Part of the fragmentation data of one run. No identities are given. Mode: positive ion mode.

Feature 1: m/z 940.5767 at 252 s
Mass|norm. int.
200.0760|320
217.0937|274
270.2240|254
271.1216|408
298.2206|601
370.1967|234
423.3557|640
441.3652|521
444.2385|233
497.3291|525
554.3542|384
568.3698|1000
569.3702|346
643.3414|396
653.4234|238
667.4405|332
724.4669|520
725.4673|198

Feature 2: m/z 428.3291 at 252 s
Mass|norm. int.
70.0140|50
86.0500|40
110.0297|35
116.0277|21
129.0648|27
156.0432|26
158.0852|71
168.1436|489
169.1473|52
214.1560|1000
215.1577|120
355.2521|121
356.2534|38

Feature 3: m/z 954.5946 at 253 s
Mass|norm. int.
200.0760|180
217.0944|270
270.2252|138
271.1215|235
298.2219|387
299.1557|95
299.2238|82
369.2645|115
370.1977|260
441.2386|201
497.3294|445
498.3327|112
568.3687|1000
569.3714|298
667.4408|620
668.4432|271
738.4782|623
739.4826|272

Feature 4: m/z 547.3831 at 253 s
Mass|norm. int.
86.0502|12
110.0304|36
166.0294|18
178.1049|29
179.1095|11
223.1339|37
229.1321|16
234.1007|18
251.1295|386
252.1335|67
263.1187|10
406.2986|49
407.3017|20
462.2929|13
519.3848|25
529.3784|54
530.3749|22
547.3839|1000

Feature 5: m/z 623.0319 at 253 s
Mass|norm. int.
289.9249|52
331.9401|90
351.9466|38
353.9430|43
393.9604|137
413.9682|74
415.9632|130
455.9800|103
475.9888|147
477.9843|278
540.0031|739
541.0090|100
558.0156|265
623.0321|1000

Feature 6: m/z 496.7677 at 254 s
Mass|norm. int.
188.0439|129
287.1595|203
339.1853|370
339.6883|149
352.6941|127
374.7062|283
387.6854|205
388.1869|118
397.7149|170
437.2387|220
446.2422|1000
446.7445|552
465.7666|900
466.2662|373
466.7682|122
474.7563|100
487.7588|126
496.7685|902

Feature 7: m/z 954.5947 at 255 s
Mass|norm. int.
200.0771|218
217.0933|321
270.2245|167
271.1220|269
298.2220|439
369.2654|113
370.1992|268
441.2404|228
497.3286|438
498.3331|121
568.3691|1000
569.3738|292
667.4399|627
668.4421|244
738.4811|653
739.4825|276
741.4223|225
742.4243|107

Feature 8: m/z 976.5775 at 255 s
Mass|norm. int.
227.0814|15
229.1379|18
244.1067|12
344.1685|14
360.1812|12
428.2094|23
429.2113|14
473.2761|11
632.3058|12
681.3242|12
717.1948|21
719.1993|11
778.3661|13
875.5203|17
914.5854|17
960.5520|13
974.5535|11
976.5785|1000

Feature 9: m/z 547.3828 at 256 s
Mass|norm. int.
70.0128|38
83.9959|22
86.0491|34
110.0309|44
135.0783|25
166.0290|35
178.1053|30
223.1290|48
229.1316|51
251.1299|404
252.1325|51
331.1190|33
406.2997|36
462.2894|34
519.3891|28
529.3807|80
530.3671|47
547.3842|1000

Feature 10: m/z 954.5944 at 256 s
Mass|norm. int.
200.0758|201
217.0924|289
271.1213|271
298.2206|425
299.1550|150
369.2638|176
370.1957|291
441.2406|205
459.2473|125
497.3285|542
568.3694|1000
569.3708|369
667.4403|572
668.4460|263
738.4782|571
739.4872|209
741.4199|506
742.4262|254

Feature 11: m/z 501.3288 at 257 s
Mass|norm. int.
86.0488|49
110.0279|64
130.0273|210
132.0416|60
144.0440|54
146.0262|193
147.0295|43
158.0857|252
159.0600|63
159.0879|53
188.0424|1000
189.0452|148
214.1353|168
241.1503|45
259.0399|42
270.1292|318
287.1584|928
288.1628|245

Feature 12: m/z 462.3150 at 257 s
Mass|norm. int.
120.0413|76
202.1322|447
203.1365|52
248.1433|1000
249.1471|168

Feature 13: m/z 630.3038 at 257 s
Mass|norm. int.
70.0130|40
86.0494|23
229.1314|458
230.1348|77
261.0561|24
275.0984|21
279.0706|38
307.0670|186
308.0711|21
374.1501|1000
375.1522|206
376.1572|30
402.1463|78

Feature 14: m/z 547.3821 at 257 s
Mass|norm. int.
70.0158|53
86.0481|51
110.0282|77
111.0319|43
123.0412|37
129.0661|58
166.0331|45
178.1033|48
229.1310|113
245.1092|34
251.1286|387
252.1302|48
331.1254|41
337.0832|47
385.1402|37
406.2911|46
529.3769|105
547.3850|1000

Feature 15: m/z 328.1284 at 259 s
Mass|norm. int.
110.0309|86
149.0257|162
216.0919|63
229.0819|68
229.1304|72
238.0884|353
239.0946|63
245.0939|169
247.0899|81
257.0983|254
259.0983|180
268.1021|547
269.1046|114
275.1103|129
277.1058|53
280.1055|61
289.1096|127
298.1153|1000

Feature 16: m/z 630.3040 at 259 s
Mass|norm. int.
70.0136|54
86.0497|68
129.0653|37
183.1195|73
229.1326|409
230.1364|76
279.0689|85
307.0652|185
308.0680|44
371.1968|32
372.1618|47
374.1508|1000
375.1536|217
376.1539|47
400.1573|92
402.1524|64
403.1513|55
494.1959|36

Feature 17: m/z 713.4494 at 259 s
Mass|norm. int.
120.0376|76
140.0341|58
209.1395|372
210.1449|82
229.1342|65
237.1367|336
238.1363|64
244.1099|96
263.1168|56
302.1355|48
345.2009|78
356.2212|49
384.2188|489
385.2190|116
499.2876|1000
500.2897|242
501.2976|60
713.4448|62

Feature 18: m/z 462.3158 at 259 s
Mass|norm. int.
83.0363|29
84.0336|50
86.0503|23
110.0297|92
116.0299|26
120.0412|74
129.0636|65
130.0291|27
134.0616|29
148.9846|32
202.1322|444
203.1368|72
229.1301|37
244.1409|26
248.1437|1000
249.1470|181
283.1740|25
297.1012|21

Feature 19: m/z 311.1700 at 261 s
Mass|norm. int.
98.9312|48
108.9873|40
110.0292|72
111.0020|115
116.9445|56
125.0209|46
134.9598|53
152.9733|33
153.0214|264
181.0926|80
191.0777|168
209.0913|1000
210.0955|127
229.0883|100
237.0911|161
238.0958|32
244.1428|32
271.1017|62

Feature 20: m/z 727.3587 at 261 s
Mass|norm. int.
116.0305|86
183.1201|332
184.1233|74
211.1187|513
220.9476|91
229.1330|130
259.1074|675
307.0683|151
326.1938|351
327.1974|80
374.1505|1000
375.0983|173
375.1543|220
402.1472|405
495.2590|146
499.2033|108
529.2348|141
725.3827|78

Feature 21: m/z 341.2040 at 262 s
Mass|norm. int.
104.9907|104
135.0127|89
163.0448|153
203.0329|116
215.0361|133
217.0518|99
221.0458|167
229.0519|115
229.0880|248
233.0467|102
235.0991|109
245.1177|90
247.0622|141
253.0919|264
259.1085|1000
260.1119|124
271.1036|535
289.1165|297

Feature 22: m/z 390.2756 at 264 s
Mass|norm. int.
83.0382|54
84.9815|43
97.0575|59
109.0601|47
111.0753|82
114.0509|67
121.0623|60
128.0690|46
135.0796|86
139.0759|47
149.0984|52
191.1518|240
209.1649|284
210.1682|45
226.1931|1000
227.1967|145
244.2057|407
245.2087|58

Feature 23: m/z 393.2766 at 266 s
Mass|norm. int.
209.1026|41
292.1852|96
293.1699|67
302.1705|105
303.1731|20
376.2492|1000
377.2523|227
378.2557|30

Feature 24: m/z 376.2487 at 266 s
Mass|norm. int.
125.0324|22
126.0146|20
208.1198|53
209.1031|182
210.1033|20
218.1050|76
219.0882|18
274.1736|13
275.1573|96
276.1603|13
292.1858|304
293.1711|165
294.1725|33
302.1705|323
303.1727|58
343.2116|10
358.2366|33
376.2493|1000

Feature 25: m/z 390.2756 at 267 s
Mass|norm. int.
209.1031|47
226.1931|63
244.2065|24
275.1573|26
292.1855|110
293.1697|69
302.1702|124
358.2370|21
376.2492|1000
377.2529|81

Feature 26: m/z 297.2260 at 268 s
Mass|norm. int.
79.0050|341
81.0214|492
91.0083|339
93.0245|1000
95.0411|754
105.0271|227
107.0437|809
109.0592|498
111.0028|199
119.0456|195
121.0252|210
121.0620|632
131.0479|374
133.0637|226
135.0443|345
135.0803|461
145.0665|237
149.0619|250

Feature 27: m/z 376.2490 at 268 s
Mass|norm. int.
78.9728|19
95.0396|21
125.0314|35
126.0180|23
208.1179|84
209.1032|199
210.1045|18
218.1042|56
219.0858|32
275.1575|107
276.1620|19
292.1867|300
293.1706|184
302.1708|237
303.1743|65
343.2123|18
358.2421|26
376.2486|1000

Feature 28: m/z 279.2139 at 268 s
Mass|norm. int.
79.0048|295
81.0215|381
91.0088|422
93.0245|1000
95.0403|674
98.9325|145
105.0264|264
107.0435|598
109.0586|264
119.0460|169
121.0251|174
121.0617|378
131.0480|223
133.0630|193
135.0438|306
135.0802|335
149.0621|231
219.1869|204

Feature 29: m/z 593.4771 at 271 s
Mass|norm. int.
95.0409|288
123.0774|219
135.0797|173
137.0987|216
149.0619|152
161.1019|200
167.0760|161
219.1861|269
223.1338|298
229.1263|162
243.1895|312
261.2024|353
279.2137|1000
280.2148|261
297.2265|446
332.1327|155
337.2243|188
398.2331|180

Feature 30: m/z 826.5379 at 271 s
Mass|norm. int.
209.1390|242
229.1314|374
230.1347|50
237.1372|372
238.1414|41
356.2242|35
376.2148|47
384.2186|542
385.2213|128
398.2385|55
458.2948|109
459.2953|30
473.2688|26
530.2925|61
612.3759|1000
613.3777|385
614.3870|61
826.5402|147

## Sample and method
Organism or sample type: Pseudomonas fluorescens
Mass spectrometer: impact HD
Study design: Four DSMZ bacterial strains were cultured in four DSMZ media at two temperatures and extracted with methanol or water by C18 SPE. The exometabolome was profiled by LC-MS/MS to validate the predicted ngercheumicin nonribosomal peptide cluster of Photobacterium galatheae.
Extract: methanol
Strain: DSM 106121
Medium: DSMZ medium 535
Setting: growth temperature 30 C
Project: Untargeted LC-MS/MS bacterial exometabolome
